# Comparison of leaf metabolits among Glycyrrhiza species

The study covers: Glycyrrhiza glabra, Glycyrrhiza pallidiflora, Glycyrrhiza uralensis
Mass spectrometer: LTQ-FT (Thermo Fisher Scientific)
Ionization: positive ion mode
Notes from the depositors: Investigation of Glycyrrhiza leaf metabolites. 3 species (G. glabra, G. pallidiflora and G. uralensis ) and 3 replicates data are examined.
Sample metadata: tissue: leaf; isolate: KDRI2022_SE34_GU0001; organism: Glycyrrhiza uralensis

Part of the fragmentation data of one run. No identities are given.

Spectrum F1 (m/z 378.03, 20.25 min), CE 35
# Main peaks
309.96

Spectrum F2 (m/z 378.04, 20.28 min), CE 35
# Main peaks
309.98

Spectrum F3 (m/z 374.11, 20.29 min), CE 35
# Other peaks
119.13, 337.90, 355.84, 356.62
# Main peaks
147.06, 338.84

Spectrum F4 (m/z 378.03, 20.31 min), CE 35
# Main peaks
309.95

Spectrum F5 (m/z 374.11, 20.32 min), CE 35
# Other peaks
119.14, 355.61
# Main peaks
147.10, 338.84, 356.58

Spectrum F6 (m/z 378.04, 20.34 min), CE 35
# Main peaks
309.95

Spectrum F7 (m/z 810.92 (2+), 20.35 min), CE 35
# Other peaks
308.18, 538.32, 666.09, 680.91, 722.65, 727.73, 737.47, 787.85, 788.58, 792.82, 793.62, 801.67, 994.47, 1065.50, 1066.53, 1164.52, 1165.59, 1221.55, 1222.57
# Main peaks
680.05, 736.59

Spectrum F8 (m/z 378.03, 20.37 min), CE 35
# Main peaks
309.97

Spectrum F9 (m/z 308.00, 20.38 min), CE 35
# Other peaks
175.02, 180.16, 208.08, 209.16, 215.24, 216.09, 223.00, 237.97, 245.13
# Main peaks
202.00, 244.00, 265.93, 280.02

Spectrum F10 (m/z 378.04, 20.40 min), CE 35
# Main peaks
309.94

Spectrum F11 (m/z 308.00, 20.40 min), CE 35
# Other peaks
175.00, 180.06, 208.09, 209.12, 215.26, 216.11, 222.98, 237.97, 243.35, 245.06
# Main peaks
202.02, 244.08, 265.97, 280.00

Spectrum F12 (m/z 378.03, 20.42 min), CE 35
# Main peaks
309.95

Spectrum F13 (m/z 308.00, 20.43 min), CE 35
# Other peaks
175.00, 180.08, 208.09, 209.17, 215.18, 216.18, 223.03, 238.02, 243.44, 245.07
# Main peaks
202.00, 244.12, 265.95, 280.01

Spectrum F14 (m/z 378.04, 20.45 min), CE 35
# Main peaks
309.98

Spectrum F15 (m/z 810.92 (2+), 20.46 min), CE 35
# Other peaks
308.18, 438.99, 665.89, 666.51, 722.63, 727.68, 737.42, 788.09, 788.98, 793.19, 793.98, 801.66, 994.47, 1065.47, 1066.49, 1164.48, 1165.51, 1221.57, 1222.58
# Main peaks
679.83, 680.44, 736.57

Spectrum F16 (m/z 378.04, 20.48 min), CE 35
# Main peaks
310.00

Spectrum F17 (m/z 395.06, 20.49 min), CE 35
# Other peaks
185.04, 215.12, 377.07
# Main peaks
233.05

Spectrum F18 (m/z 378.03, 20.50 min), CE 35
# Main peaks
309.98

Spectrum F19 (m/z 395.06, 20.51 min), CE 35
# Other peaks
185.10, 215.14, 377.04
# Main peaks
233.02

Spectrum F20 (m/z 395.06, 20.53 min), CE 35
# Other peaks
185.07, 215.02, 377.15
# Main peaks
233.03

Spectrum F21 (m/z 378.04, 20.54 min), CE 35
# Main peaks
309.97

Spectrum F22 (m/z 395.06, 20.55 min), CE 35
# Other peaks
185.12, 215.09, 377.07
# Main peaks
233.03

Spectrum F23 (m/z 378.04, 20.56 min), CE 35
# Main peaks
309.95

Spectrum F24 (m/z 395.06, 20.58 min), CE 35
# Other peaks
185.09, 215.05, 377.15
# Main peaks
233.06

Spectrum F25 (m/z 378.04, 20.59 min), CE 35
# Main peaks
309.94

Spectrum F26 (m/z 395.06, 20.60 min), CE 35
# Other peaks
185.03, 215.06, 377.07
# Main peaks
233.02

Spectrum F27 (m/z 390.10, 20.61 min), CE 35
# Other peaks
163.09, 210.98, 307.91, 344.19, 354.70, 371.67
# Main peaks
372.60

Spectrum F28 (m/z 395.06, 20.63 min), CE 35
# Other peaks
185.08, 215.07, 377.05
# Main peaks
233.02

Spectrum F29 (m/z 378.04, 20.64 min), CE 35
# Main peaks
309.99

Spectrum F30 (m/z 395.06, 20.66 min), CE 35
# Other peaks
185.08, 215.04, 377.13
# Main peaks
233.03

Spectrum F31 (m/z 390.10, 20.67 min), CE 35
# Other peaks
163.13, 193.10, 211.14, 308.01, 344.05, 354.39, 354.99, 371.98
# Main peaks
372.79

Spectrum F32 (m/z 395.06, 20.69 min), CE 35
# Other peaks
185.00, 215.13, 377.10
# Main peaks
233.03

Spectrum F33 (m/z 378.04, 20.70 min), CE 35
# Main peaks
309.99

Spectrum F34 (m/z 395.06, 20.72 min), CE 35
# Other peaks
185.07, 215.04, 377.04
# Main peaks
233.03

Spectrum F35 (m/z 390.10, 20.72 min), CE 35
# Other peaks
192.96, 211.10, 308.06, 354.18, 354.86, 371.73
# Main peaks
163.11, 372.67

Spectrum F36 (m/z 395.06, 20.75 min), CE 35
# Other peaks
185.11, 215.06, 377.09
# Main peaks
233.04

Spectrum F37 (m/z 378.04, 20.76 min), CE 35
# Main peaks
309.99

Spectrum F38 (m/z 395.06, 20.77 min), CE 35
# Other peaks
185.07, 215.04, 377.15
# Main peaks
233.03

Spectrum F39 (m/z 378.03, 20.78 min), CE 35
# Main peaks
309.97

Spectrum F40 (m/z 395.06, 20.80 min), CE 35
# Other peaks
185.01, 215.11, 377.11
# Main peaks
233.05
